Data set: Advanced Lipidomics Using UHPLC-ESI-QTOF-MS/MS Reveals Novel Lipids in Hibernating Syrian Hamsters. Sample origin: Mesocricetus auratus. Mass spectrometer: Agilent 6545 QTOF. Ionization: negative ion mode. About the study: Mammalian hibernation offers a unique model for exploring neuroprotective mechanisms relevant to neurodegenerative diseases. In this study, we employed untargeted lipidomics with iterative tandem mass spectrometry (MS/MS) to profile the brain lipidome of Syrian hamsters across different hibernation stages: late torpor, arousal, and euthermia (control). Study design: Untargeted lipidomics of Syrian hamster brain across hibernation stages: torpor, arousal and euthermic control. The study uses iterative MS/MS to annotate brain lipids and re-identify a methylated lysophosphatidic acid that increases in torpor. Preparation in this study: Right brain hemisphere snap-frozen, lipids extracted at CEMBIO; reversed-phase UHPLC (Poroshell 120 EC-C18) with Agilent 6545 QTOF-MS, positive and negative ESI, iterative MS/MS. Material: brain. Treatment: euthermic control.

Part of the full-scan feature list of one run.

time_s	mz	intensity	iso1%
457	862.594	2.2e3	54
457	973.595	1.0e3	-
457	1008.515	3.4e3	-
457	871.507	1.7e3	-
457	1526.021	1.7e3	104
457	1548.002	1.5e3	100
457	820.465	1.2e3	-
457	966.506	9.7e2	58
458	847.492	2.2e3	50
458	638.265	1.4e3	38
458	884.501	1.2e3	49
458	397.331	1.5e3	-
458	110.007	1.3e3	-
458	866.491	1.1e3	-
458	869.508	1.1e3	-
458	556.262	9.7e2	-
459	410.279	2.4e3	-
459	1009.518	2.0e3	35
459	860.484	1.6e3	-
459	1090.518	1.5e3	-
459	616.283	1.0e3	-
460	471.333	1.6e3	-
460	570.509	1.5e3	47
461	832.510	3.1e3	-
461	828.554	1.5e3	-
462	811.588	1.4e3	-
462	297.279	1.1e3	-
462	1544.068	9.7e2	102
463	812.538	2.8e3	-
463	724.572	1.8e3	-
463	914.512	1.3e3	-
463	810.586	3.5e3	-
463	760.545	2.8e3	50
463	626.535	2.2e3	40
463	932.573	1.7e3	70
464	784.593	6.9e3	47
464	833.513	1.6e3	-
464	948.575	1.3e3	-
464	1004.580	7.4e3	53
464	944.560	1.2e3	55
